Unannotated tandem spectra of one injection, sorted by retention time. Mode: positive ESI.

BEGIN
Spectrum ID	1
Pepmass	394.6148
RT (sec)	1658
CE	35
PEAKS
(385.344, 100)
(380.120, 34)
(374.100, 48)
(364.949, 8)
(358.248, 61)
(349.239, 14)
(339.073, 12)
(239.139, 9)
(231.827, 32)
(222.272, 29)
(156.004, 37)
END

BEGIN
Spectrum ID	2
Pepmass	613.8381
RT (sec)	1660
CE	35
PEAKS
(598.910, 56)
(551.042, 29)
(512.199, 100)
(341.794, 55)
END

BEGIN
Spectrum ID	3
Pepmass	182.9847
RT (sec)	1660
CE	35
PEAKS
(141.862, 100)
END

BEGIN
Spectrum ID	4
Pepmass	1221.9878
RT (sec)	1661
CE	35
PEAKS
(1090.180, 100)
(1070.159, 8)
(991.159, 15)
(990.186, 34)
(977.979, 19)
(970.190, 7)
(890.204, 7)
(889.531, 17)
(878.984, 22)
(878.054, 26)
(824.143, 8)
(747.039, 5)
(745.859, 7)
(653.818, 7)
(645.910, 4)
(342.948, 6)
END

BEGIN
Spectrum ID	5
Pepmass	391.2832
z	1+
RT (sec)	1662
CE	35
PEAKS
(375.162, 17)
(279.937, 8)
(279.084, 19)
(261.911, 26)
(260.867, 17)
(239.265, 9)
(149.880, 35)
(148.965, 100)
END

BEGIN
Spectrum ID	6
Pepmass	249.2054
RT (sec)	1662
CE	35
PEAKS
(231.103, 7)
(174.878, 6)
(173.033, 100)
(116.875, 13)
END

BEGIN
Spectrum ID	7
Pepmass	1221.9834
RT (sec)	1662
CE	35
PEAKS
(1221.980, 90)
(1090.972, 24)
(1090.102, 100)
(989.942, 37)
(979.565, 6)
(978.326, 8)
(890.228, 13)
(878.020, 25)
(766.299, 11)
(666.334, 5)
(653.990, 5)
(624.269, 5)
END

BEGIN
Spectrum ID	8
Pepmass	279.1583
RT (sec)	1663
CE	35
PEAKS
(261.059, 5)
(204.841, 100)
(166.839, 7)
(149.088, 9)
END

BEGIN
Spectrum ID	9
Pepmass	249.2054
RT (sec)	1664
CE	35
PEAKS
(231.061, 6)
(193.214, 8)
(173.001, 100)
(116.859, 10)
(114.965, 26)
END

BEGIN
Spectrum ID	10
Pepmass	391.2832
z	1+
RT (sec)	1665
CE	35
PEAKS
(383.452, 15)
(375.279, 13)
(364.258, 16)
(328.250, 22)
(325.915, 9)
(319.897, 5)
(293.918, 6)
(279.985, 100)
(279.081, 51)
(261.778, 16)
(260.814, 66)
(251.259, 6)
(166.874, 16)
(149.860, 57)
(149.118, 90)
(140.885, 9)
END

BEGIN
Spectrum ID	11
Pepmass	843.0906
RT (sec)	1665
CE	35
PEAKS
(806.614, 83)
(805.523, 66)
(797.536, 42)
(761.013, 32)
(344.250, 100)
END

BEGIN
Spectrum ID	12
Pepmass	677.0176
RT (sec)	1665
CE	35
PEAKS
(647.121, 71)
(636.878, 100)
(630.596, 76)
(595.115, 45)
(531.094, 55)
(513.109, 48)
END

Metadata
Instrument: LTQ-FT (Thermo Fisher Scientific)
Sample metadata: blank or medium control
Title: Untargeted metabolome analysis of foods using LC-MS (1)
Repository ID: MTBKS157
